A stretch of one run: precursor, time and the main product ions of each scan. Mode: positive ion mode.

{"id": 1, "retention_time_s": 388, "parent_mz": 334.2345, "peak_list": [[224.1627, 7], [250.0869, 32], [251.0552, 4], [306.1960, 6], [315.1768, 16], [316.1333, 100], [317.1805, 13]]}

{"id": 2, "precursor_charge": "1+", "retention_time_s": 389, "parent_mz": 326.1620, "peak_list": [[170.0536, 6], [194.0395, 6], [207.1450, 4], [208.2003, 8], [209.0640, 4], [211.1915, 5], [219.1165, 25], [222.1413, 6], [225.1321, 9], [239.2051, 13], [243.0890, 23], [252.1888, 4], [267.2296, 5], [268.2039, 5], [280.2241, 8], [281.2469, 6], [290.2719, 19], [291.3296, 10], [298.2568, 4], [307.2389, 28], [308.2284, 100], [309.2153, 53]]}

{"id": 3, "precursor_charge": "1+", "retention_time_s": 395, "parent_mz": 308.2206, "peak_list": [[140.1436, 4], [165.0909, 1], [179.1065, 1], [193.1227, 2], [194.1159, 1], [207.1380, 2], [245.1902, 2], [263.2006, 2], [270.7232, 1], [273.1849, 6], [289.2277, 3], [290.2112, 12], [291.1955, 25], [308.2198, 100]]}

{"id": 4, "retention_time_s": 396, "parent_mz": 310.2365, "peak_list": [[229.1953, 1], [247.2059, 2], [250.1784, 2], [257.1904, 3], [275.2006, 21], [292.2267, 5], [293.2115, 30], [310.2352, 100]]}

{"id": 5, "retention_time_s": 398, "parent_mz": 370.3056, "peak_list": [[132.1012, 7], [149.0599, 9], [202.0380, 9], [241.0733, 5], [250.1184, 23], [286.0952, 64], [296.1926, 5], [297.1671, 14], [310.2094, 7], [332.2209, 11], [334.2354, 100], [352.1402, 15]]}

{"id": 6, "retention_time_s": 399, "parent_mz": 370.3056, "peak_list": [[195.0537, 4], [286.0299, 25], [294.2129, 11], [310.2423, 7], [312.2250, 7], [329.0054, 6], [332.2812, 6], [334.2370, 59], [335.2723, 4], [352.1252, 100], [353.1986, 19]]}

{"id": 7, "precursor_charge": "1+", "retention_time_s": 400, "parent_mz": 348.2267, "peak_list": [[222.2376, 6], [248.1089, 6], [264.1056, 36], [265.1251, 14], [274.1925, 4], [277.3155, 4], [286.1900, 6], [290.2632, 7], [292.2020, 13], [294.2893, 5], [302.2544, 6], [306.1322, 11], [312.2506, 6], [313.2317, 11], [320.2369, 8], [330.2438, 100], [331.3138, 21]]}

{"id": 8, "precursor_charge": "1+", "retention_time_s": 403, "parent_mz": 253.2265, "peak_list": [[123.0661, 8], [171.0779, 5], [175.0894, 5], [177.1305, 6], [189.1185, 5], [193.0304, 7], [195.0455, 14], [197.0534, 5], [207.1254, 7], [211.1148, 7], [217.1236, 28], [225.1448, 24], [235.1466, 100], [236.1541, 15]]}

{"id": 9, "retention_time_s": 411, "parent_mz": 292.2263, "peak_list": [[137.0963, 6], [139.0755, 4], [149.0964, 5], [151.1119, 7], [156.1021, 12], [159.1169, 6], [163.1119, 10], [170.1175, 8], [173.1328, 4], [177.1275, 14], [191.1433, 6], [194.1541, 5], [229.1953, 6], [239.1799, 5], [247.2060, 10], [257.1903, 19], [274.1798, 8], [274.2163, 9], [275.2008, 100]]}

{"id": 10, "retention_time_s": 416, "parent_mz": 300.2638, "peak_list": [[199.0687, 6], [202.2533, 4], [227.1810, 26], [228.1938, 68], [241.2478, 12], [244.2665, 7], [246.2542, 14], [255.2754, 6], [264.1913, 24], [265.2967, 15], [282.2469, 100], [283.1997, 87]]}

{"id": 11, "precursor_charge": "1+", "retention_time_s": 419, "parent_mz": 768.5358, "peak_list": [[121.0015, 36], [131.0670, 39], [356.9277, 36], [364.4082, 35], [465.2329, 88], [485.2040, 99], [505.2250, 47], [579.7491, 33], [629.6866, 39], [670.4706, 100]]}

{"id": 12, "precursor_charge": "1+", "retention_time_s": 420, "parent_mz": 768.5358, "peak_list": [[376.3842, 23], [392.4370, 13], [393.4008, 100], [398.3394, 9], [444.6849, 6], [465.3820, 11], [485.2504, 10], [509.4089, 6], [583.6266, 9], [618.0935, 8], [627.6564, 10], [670.5844, 41], [671.6386, 7], [680.6431, 8], [697.3898, 6], [710.5790, 11], [737.7409, 17], [740.4817, 11], [741.9242, 8], [742.6613, 7], [750.4289, 16], [751.6364, 33]]}

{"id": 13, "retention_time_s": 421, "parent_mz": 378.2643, "peak_list": [[209.1807, 8], [210.1706, 9], [293.3272, 39], [294.2827, 100], [295.2284, 5], [302.3147, 13], [303.2990, 59], [359.3633, 80], [360.3591, 5]]}

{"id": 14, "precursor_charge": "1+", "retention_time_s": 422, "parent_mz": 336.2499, "peak_list": [[252.1110, 23], [308.2189, 4], [318.2345, 100], [319.2983, 7]]}

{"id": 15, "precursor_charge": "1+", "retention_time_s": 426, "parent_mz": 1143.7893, "peak_list": [[335.2184, 25], [359.1011, 10], [628.5135, 15], [772.2486, 100], [814.7592, 32], [836.7515, 17], [899.5451, 14], [901.6010, 35], [922.6793, 28], [971.5612, 81], [977.3514, 31], [995.5806, 19], [1026.2471, 11], [1042.5449, 22], [1056.7688, 87], [1059.4728, 44], [1080.7648, 25], [1083.7118, 38], [1101.2787, 14], [1108.5958, 8], [1113.8516, 22], [1126.1222, 52]]}

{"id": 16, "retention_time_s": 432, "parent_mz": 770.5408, "peak_list": [[377.4164, 77], [394.4535, 57], [395.3393, 54], [424.1021, 43], [466.4277, 52], [485.2224, 47], [531.3911, 42], [563.6921, 30], [599.6203, 30], [633.9464, 30], [651.7421, 31], [673.5574, 33], [712.9444, 38], [714.5455, 31], [731.2876, 58], [734.5573, 49], [737.4652, 36], [744.0979, 100], [752.5685, 81], [753.4466, 91], [757.4436, 66], [762.6434, 34]]}

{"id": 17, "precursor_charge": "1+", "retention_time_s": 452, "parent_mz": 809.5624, "peak_list": [[207.9301, 29], [376.3391, 16], [433.2253, 8], [434.2130, 100], [497.1240, 9], [603.6451, 8], [635.6331, 8], [640.3701, 9], [709.3571, 15], [712.5621, 15], [721.5408, 8], [723.0068, 9], [723.7477, 30], [725.3047, 9], [749.4545, 22], [752.5325, 9], [756.4398, 9], [765.4812, 10], [766.6157, 18], [775.5797, 11], [791.3622, 28], [792.5521, 26]]}

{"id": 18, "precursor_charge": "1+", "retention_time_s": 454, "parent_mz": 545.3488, "peak_list": [[170.1404, 41], [353.3983, 8], [357.2341, 7], [376.3360, 100], [377.2374, 16], [413.3514, 22], [429.3831, 9], [431.4101, 10], [457.4142, 9], [460.4205, 11], [461.3919, 8], [465.2675, 10], [469.4934, 8], [471.3498, 11], [485.4509, 49], [487.4799, 11], [489.2477, 9], [510.2299, 9], [513.4971, 7], [526.8232, 13], [527.5613, 31], [528.5029, 29]]}

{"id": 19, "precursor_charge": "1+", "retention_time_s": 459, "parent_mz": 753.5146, "peak_list": [[376.2694, 59], [377.2418, 100], [378.2360, 59]]}

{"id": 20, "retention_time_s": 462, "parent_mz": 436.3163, "peak_list": [[325.0106, 7], [376.3097, 54], [377.3372, 100], [378.3279, 33], [418.4435, 31], [419.4153, 15]]}

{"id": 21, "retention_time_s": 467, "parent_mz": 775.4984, "peak_list": [[398.2412, 59], [399.2443, 100], [400.2470, 56]]}

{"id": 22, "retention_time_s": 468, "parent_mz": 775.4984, "peak_list": [[398.3032, 57], [399.3150, 100], [400.3023, 58]]}

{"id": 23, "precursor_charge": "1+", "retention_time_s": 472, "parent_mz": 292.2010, "peak_list": [[163.1582, 4], [170.1469, 7], [180.1833, 4], [184.1404, 7], [194.2096, 7], [209.1208, 25], [210.1210, 7], [239.1671, 7], [257.1750, 22], [274.2154, 44], [275.2246, 100]]}

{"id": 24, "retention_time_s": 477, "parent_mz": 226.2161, "peak_list": [[95.0853, 3], [97.1009, 3], [100.0755, 2], [100.1119, 8], [109.1011, 2], [111.0803, 2], [111.1168, 3], [114.0913, 4], [121.1011, 3], [125.0960, 2], [128.1069, 4], [135.1167, 4], [139.1116, 2], [142.1229, 3], [149.1326, 2], [156.1384, 2], [170.1535, 2], [183.0918, 2], [191.1794, 24], [208.1693, 2], [209.1901, 21], [226.2145, 100]]}

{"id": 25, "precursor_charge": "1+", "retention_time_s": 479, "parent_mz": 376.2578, "peak_list": [[209.0374, 10], [292.2118, 8], [293.1833, 100], [302.1934, 50], [358.2547, 68]]}

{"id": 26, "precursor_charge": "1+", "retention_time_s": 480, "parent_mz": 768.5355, "peak_list": [[376.3432, 46], [393.3826, 100], [750.3870, 19], [751.6366, 80]]}

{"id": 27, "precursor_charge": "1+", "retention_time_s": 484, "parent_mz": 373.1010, "peak_list": [[128.9531, 33], [140.1443, 35], [149.0603, 24], [172.9341, 20], [203.1510, 25], [209.8121, 20], [222.2422, 21], [288.1716, 39], [317.1998, 55], [319.8322, 21], [326.9629, 21], [334.2355, 100], [335.2399, 86], [336.2323, 23], [337.2521, 22], [355.1881, 26]]}

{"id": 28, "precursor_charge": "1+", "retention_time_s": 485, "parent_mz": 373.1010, "peak_list": [[123.1398, 6], [155.0587, 6], [169.0500, 6], [209.1918, 5], [210.0617, 6], [233.1361, 6], [261.2445, 5], [283.2121, 11], [288.1505, 8], [292.3224, 8], [310.2681, 7], [313.1190, 12], [315.2364, 7], [317.2103, 9], [334.2849, 11], [335.3880, 19], [336.3392, 5], [337.2303, 11], [344.3858, 5], [354.3277, 11], [355.2338, 100], [356.1438, 27]]}

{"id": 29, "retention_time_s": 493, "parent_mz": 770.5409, "peak_list": [[376.2653, 9], [377.2950, 23], [378.3193, 8], [393.3546, 32], [394.3333, 58], [395.3477, 13], [398.4247, 14], [434.2565, 14], [465.2609, 24], [485.2733, 15], [486.2169, 11], [536.0520, 7], [588.8246, 15], [650.2837, 8], [673.7634, 11], [685.2949, 12], [686.1992, 9], [707.1303, 13], [711.6542, 22], [712.5792, 12], [752.6734, 43], [753.5233, 100]]}

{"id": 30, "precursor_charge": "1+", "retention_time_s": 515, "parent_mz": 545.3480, "peak_list": [[170.1121, 15], [197.0835, 5], [219.2091, 6], [297.1727, 5], [355.3069, 11], [373.2994, 6], [374.3060, 8], [376.2860, 20], [413.2798, 29], [429.3132, 9], [433.3954, 14], [451.4548, 7], [460.3623, 7], [469.3662, 18], [471.5258, 25], [485.4067, 100], [487.5039, 23], [489.2856, 6], [510.4239, 9], [526.6273, 8], [527.4532, 62], [528.4730, 22]]}

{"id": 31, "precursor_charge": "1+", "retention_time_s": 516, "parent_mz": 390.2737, "peak_list": [[209.1966, 13], [289.2784, 6], [292.1743, 21], [293.1568, 46], [302.2135, 20], [306.2148, 23], [307.2093, 73], [316.2019, 37], [320.2380, 4], [330.1848, 5], [332.2687, 5], [333.1567, 7], [334.1926, 15], [346.3849, 5], [348.3903, 4], [371.3186, 10], [372.2721, 100], [373.2641, 19]]}

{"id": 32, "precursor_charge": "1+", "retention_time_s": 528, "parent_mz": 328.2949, "peak_list": [[105.0880, 4], [149.0759, 4], [170.1182, 6], [179.0149, 9], [180.0897, 7], [202.1298, 7], [205.0716, 11], [206.1101, 15], [239.2136, 7], [240.0880, 22], [250.9727, 5], [252.1146, 5], [252.9761, 5], [255.2149, 11], [256.1977, 20], [268.2365, 7], [274.2445, 5], [283.2426, 6], [292.2709, 20], [293.2444, 17], [310.2291, 100], [311.2037, 61]]}

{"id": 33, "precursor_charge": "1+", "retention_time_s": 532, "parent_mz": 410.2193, "peak_list": [[156.1385, 1], [254.1752, 1], [320.2213, 1], [326.1631, 2], [327.1471, 1], [336.1478, 2], [392.2101, 1], [410.2197, 100]]}

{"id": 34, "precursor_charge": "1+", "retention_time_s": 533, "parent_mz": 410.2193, "peak_list": [[137.9759, 10], [156.0330, 25], [171.1170, 11], [254.2234, 23], [255.1240, 11], [280.1963, 17], [309.2445, 14], [310.2871, 16], [321.2455, 11], [326.2684, 12], [327.2450, 40], [336.2121, 21], [350.3099, 15], [357.3715, 11], [364.3547, 11], [374.3262, 20], [376.2994, 33], [377.4008, 13], [391.3645, 49], [392.2613, 100], [393.2121, 53], [395.3163, 25]]}

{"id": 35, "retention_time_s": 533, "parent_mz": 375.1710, "peak_list": [[263.0471, 27], [319.1096, 100], [375.1727, 86]]}

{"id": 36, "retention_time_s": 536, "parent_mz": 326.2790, "peak_list": [[179.0750, 4], [205.1059, 5], [228.2004, 4], [239.1407, 9], [251.0132, 4], [254.1841, 6], [262.2613, 6], [266.1591, 5], [280.2082, 18], [290.2341, 13], [291.2242, 8], [308.2607, 100], [309.2171, 28]]}

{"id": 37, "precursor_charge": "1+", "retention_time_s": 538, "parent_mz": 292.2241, "peak_list": [[156.0850, 6], [158.9973, 4], [166.0809, 5], [170.0970, 4], [239.2781, 5], [257.1726, 16], [274.2391, 30], [275.1917, 100]]}

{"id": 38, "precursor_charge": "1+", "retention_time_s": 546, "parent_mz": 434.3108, "peak_list": [[147.1168, 49], [148.1202, 9], [156.0878, 6], [157.1265, 6], [163.0162, 9], [164.9206, 24], [196.0917, 7], [210.1102, 22], [215.1407, 9], [215.7717, 6], [223.0521, 24], [244.9975, 100], [245.9992, 11], [249.1634, 8], [321.0290, 36], [350.2436, 32], [376.2591, 89], [377.0915, 52], [378.0967, 23], [416.2897, 43], [434.3153, 18]]}

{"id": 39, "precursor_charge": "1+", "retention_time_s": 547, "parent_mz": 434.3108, "peak_list": [[263.1075, 5], [321.1612, 6], [322.0680, 4], [322.9508, 5], [350.3176, 5], [374.2805, 5], [376.3474, 29], [377.1833, 11], [378.1380, 22], [388.2145, 5], [389.2729, 7], [390.1747, 4], [398.3486, 6], [399.3308, 5], [415.3905, 8], [416.3132, 100], [417.2890, 21]]}

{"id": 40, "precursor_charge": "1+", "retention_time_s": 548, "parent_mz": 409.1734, "peak_list": [[201.1343, 5], [255.2808, 8], [306.1940, 6], [307.2010, 8], [308.2415, 14], [309.1197, 7], [327.1828, 9], [335.3711, 9], [336.2792, 6], [348.1412, 5], [349.2173, 15], [351.2018, 10], [352.1242, 9], [363.2739, 9], [373.3665, 8], [374.3367, 8], [381.3218, 11], [390.2648, 29], [391.2995, 86], [392.2845, 64], [393.3959, 27], [394.3231, 100]]}

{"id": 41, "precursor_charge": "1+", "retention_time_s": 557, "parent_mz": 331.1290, "peak_list": [[83.0467, 10], [149.0218, 6], [174.9957, 63], [181.0128, 6], [209.0933, 5], [227.0576, 15], [231.0986, 33], [253.0295, 7], [270.2499, 13], [271.1805, 11], [273.2119, 6], [275.0900, 100], [285.2390, 4], [290.2297, 7], [295.1960, 6], [312.2873, 12], [313.2986, 42]]}

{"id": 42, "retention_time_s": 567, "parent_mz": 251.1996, "peak_list": [[95.1010, 7], [99.0851, 14], [108.9958, 7], [113.0937, 9], [120.9783, 10], [123.0199, 14], [133.0118, 6], [134.9907, 23], [137.0157, 7], [149.0206, 13], [151.0373, 6], [153.0361, 13], [167.0504, 8], [181.0396, 5], [191.1060, 11], [195.0457, 6], [205.1044, 14], [209.0941, 6], [215.1309, 27], [232.1502, 7], [233.1466, 100], [234.1220, 9]]}

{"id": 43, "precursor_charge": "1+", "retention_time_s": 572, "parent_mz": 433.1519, "peak_list": [[215.1085, 13], [223.0019, 14], [244.9648, 16], [279.0752, 35], [321.0476, 45], [335.1978, 16], [376.4430, 9], [377.1221, 100], [387.3315, 7], [388.2415, 8], [415.3137, 11], [416.3365, 10]]}

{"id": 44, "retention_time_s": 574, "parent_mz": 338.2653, "peak_list": [[228.1937, 16], [254.1781, 4], [267.7665, 7], [269.2252, 16], [278.2285, 11], [280.2796, 6], [292.2918, 8], [302.2357, 11], [303.3154, 6], [310.3521, 10], [320.2767, 100], [321.3488, 32]]}

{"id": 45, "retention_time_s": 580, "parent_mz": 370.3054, "peak_list": [[100.0882, 17], [195.1144, 17], [214.2682, 8], [237.2133, 12], [238.1232, 12], [252.1252, 12], [253.2433, 24], [268.8313, 9], [271.2872, 18], [294.3248, 14], [307.1599, 11], [310.3633, 20], [311.2322, 22], [312.3896, 20], [329.0355, 83], [332.3499, 14], [334.2730, 50], [335.3390, 17], [338.2014, 12], [352.2541, 100], [353.2549, 100], [354.1270, 9]]}

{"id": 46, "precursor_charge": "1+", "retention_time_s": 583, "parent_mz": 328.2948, "peak_list": [[91.0539, 6], [92.0574, 5], [105.0333, 40], [106.0365, 18], [149.0597, 42], [150.0630, 40], [171.0440, 16], [172.0475, 13], [192.1823, 13], [205.0864, 25], [206.0894, 37], [209.1910, 8], [210.1945, 13], [226.8869, 5], [232.0834, 5], [249.0912, 37], [250.0945, 100], [255.1962, 9], [256.1990, 42], [273.2064, 11], [274.2095, 29], [310.1524, 15]]}

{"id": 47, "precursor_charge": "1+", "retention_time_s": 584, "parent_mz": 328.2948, "peak_list": [[105.0382, 5], [149.0378, 21], [150.0074, 13], [205.0905, 16], [206.1036, 24], [207.1428, 4], [208.1975, 11], [249.1035, 8], [250.1536, 15], [255.2088, 31], [256.1911, 55], [273.2159, 9], [274.2199, 17], [292.3394, 14], [293.3013, 6], [309.3123, 21], [310.2945, 100], [311.2318, 28]]}

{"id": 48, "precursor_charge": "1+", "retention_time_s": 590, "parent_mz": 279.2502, "peak_list": [[123.0697, 5], [137.0779, 5], [151.1765, 4], [163.1143, 6], [164.0870, 5], [177.1278, 5], [178.1259, 4], [205.1378, 5], [223.1546, 5], [243.2102, 25], [244.2264, 41], [261.2412, 72], [262.2365, 100]]}

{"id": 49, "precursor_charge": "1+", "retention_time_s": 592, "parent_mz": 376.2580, "peak_list": [[209.1680, 9], [292.3130, 12], [293.2426, 100], [302.2304, 55], [318.2815, 9], [319.1542, 33], [320.1788, 43], [357.3471, 5], [358.3405, 78], [359.4053, 8]]}

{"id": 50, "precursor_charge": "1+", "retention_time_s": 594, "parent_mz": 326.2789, "peak_list": [[104.9865, 15], [205.0662, 10], [206.1205, 11], [207.1190, 5], [228.2389, 7], [248.1347, 4], [249.0550, 33], [266.2101, 5], [267.2897, 4], [268.2586, 7], [270.2173, 6], [280.3299, 10], [290.3361, 10], [291.2789, 11], [294.0890, 8], [295.3576, 4], [307.2757, 6], [308.2302, 100], [309.2368, 49]]}

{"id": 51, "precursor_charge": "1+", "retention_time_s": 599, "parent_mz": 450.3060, "peak_list": [[376.3792, 4], [392.2403, 100], [393.0884, 6], [394.0717, 18], [432.3235, 14], [433.3047, 7]]}

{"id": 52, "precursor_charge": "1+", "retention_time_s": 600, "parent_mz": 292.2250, "peak_list": [[107.0855, 1], [121.1011, 1], [135.0807, 1], [139.0753, 1], [149.0963, 3], [152.1071, 1], [156.1021, 3], [163.1117, 2], [166.1227, 1], [170.1175, 2], [177.1276, 1], [179.1432, 2], [191.1436, 1], [209.1283, 1], [229.1949, 1], [233.1906, 1], [239.1799, 1], [247.2057, 2], [257.1900, 3], [274.2166, 6], [275.2007, 16], [292.2249, 100]]}

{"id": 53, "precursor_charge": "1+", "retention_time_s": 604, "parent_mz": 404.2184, "peak_list": [[115.0764, 8], [122.9557, 8], [135.0629, 9], [140.1047, 8], [149.0597, 11], [154.1233, 11], [178.9829, 9], [198.1341, 7], [205.1007, 13], [233.1168, 100], [245.9457, 8], [278.2401, 9], [292.2020, 16], [318.2060, 40], [320.1622, 26], [320.1961, 28], [349.0612, 17], [376.2581, 33], [386.2687, 72]]}

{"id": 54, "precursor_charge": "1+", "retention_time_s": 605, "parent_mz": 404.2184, "peak_list": [[154.0774, 7], [172.1291, 6], [233.1104, 27], [259.0682, 7], [283.0711, 7], [302.2051, 9], [318.2836, 22], [319.2636, 7], [320.1841, 16], [321.2272, 7], [326.2081, 6], [332.2504, 28], [341.3004, 6], [344.3161, 7], [348.4089, 7], [362.3093, 8], [363.3235, 6], [368.2031, 6], [369.2965, 17], [376.3011, 34], [386.2391, 100], [387.3251, 62]]}

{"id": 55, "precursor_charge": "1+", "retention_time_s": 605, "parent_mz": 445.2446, "peak_list": [[93.0133, 52], [128.9532, 96], [161.0173, 62], [166.9720, 48], [207.8354, 59], [277.1416, 100], [299.1703, 48], [310.9290, 58], [352.3226, 61], [400.0232, 51], [428.3360, 62], [431.8715, 53]]}

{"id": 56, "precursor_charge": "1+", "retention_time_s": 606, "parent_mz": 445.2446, "peak_list": [[277.1576, 20], [289.2912, 5], [292.2484, 4], [305.2600, 4], [327.0099, 8], [341.0926, 11], [351.3901, 5], [360.3327, 11], [363.1674, 5], [381.4376, 8], [385.3539, 9], [387.3128, 8], [398.0533, 9], [399.3507, 19], [401.3718, 5], [426.4760, 13], [427.3513, 87], [428.4573, 24], [429.2377, 100], [436.9044, 12]]}

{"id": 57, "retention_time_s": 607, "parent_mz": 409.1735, "peak_list": [[140.0818, 16], [227.1724, 4], [251.1295, 7], [255.1859, 4], [293.2155, 5], [307.2483, 10], [308.2265, 12], [309.1597, 9], [310.3088, 5], [321.2323, 11], [335.2336, 7], [339.3387, 5], [349.2390, 14], [351.3103, 8], [353.2565, 4], [363.2993, 18], [373.4181, 7], [374.3942, 24], [381.2924, 9], [390.3632, 20], [391.4136, 100], [392.3824, 43]]}

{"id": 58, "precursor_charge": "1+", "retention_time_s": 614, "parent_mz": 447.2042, "peak_list": [[165.0312, 8], [241.0627, 4], [297.1251, 7], [353.1878, 48], [391.1435, 26], [413.3055, 2], [430.3321, 2], [447.2059, 100]]}

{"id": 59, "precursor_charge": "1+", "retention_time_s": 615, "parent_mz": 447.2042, "peak_list": [[353.2285, 66], [391.2015, 100], [429.3581, 6], [430.3574, 24]]}

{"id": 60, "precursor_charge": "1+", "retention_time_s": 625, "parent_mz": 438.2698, "peak_list": [[128.9537, 7], [142.9480, 8], [210.1851, 5], [308.1971, 28], [309.2000, 55], [318.2400, 14], [356.1870, 16], [374.1994, 8], [374.2407, 5], [375.2478, 48], [392.2587, 9], [393.2572, 100], [410.2777, 39], [438.2720, 32]]}

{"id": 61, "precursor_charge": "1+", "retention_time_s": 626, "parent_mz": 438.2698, "peak_list": [[318.2484, 9], [392.1749, 8], [393.2686, 48], [410.3935, 5], [420.3047, 12], [421.2518, 100]]}

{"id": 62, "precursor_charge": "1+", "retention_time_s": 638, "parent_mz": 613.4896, "peak_list": [[90.8757, 5], [95.1295, 5], [99.1224, 5], [104.8952, 5], [128.9532, 12], [140.1429, 9], [161.1912, 4], [171.9083, 7], [201.9385, 5], [281.7671, 6], [458.3804, 5], [459.3615, 5], [467.5073, 7], [481.3524, 9], [539.3964, 6], [553.4011, 8], [598.4561, 6], [607.6299, 7], [611.3794, 6], [613.4844, 100]]}

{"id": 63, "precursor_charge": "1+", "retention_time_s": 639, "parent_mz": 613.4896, "peak_list": [[318.2623, 100], [357.2356, 7], [358.1644, 15], [458.4767, 12], [460.4861, 11], [466.1682, 7], [474.4227, 11], [501.3831, 12], [528.3436, 8], [529.3342, 6], [539.4675, 8], [540.7641, 10], [553.4553, 30], [554.3803, 7], [555.3952, 13], [569.2137, 11], [577.5828, 8], [578.6280, 9], [595.4066, 46], [596.3926, 33], [597.6425, 11], [598.6823, 16]]}

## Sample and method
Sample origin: Homo sapiens
Mass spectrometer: LTQ Orbitrap Velos
Treatment: MERS-CoV expressing RFP infection
Material: Calu-3 2B4 cells
Method: lipidomics, positive mode
Time: 18 hours
Study: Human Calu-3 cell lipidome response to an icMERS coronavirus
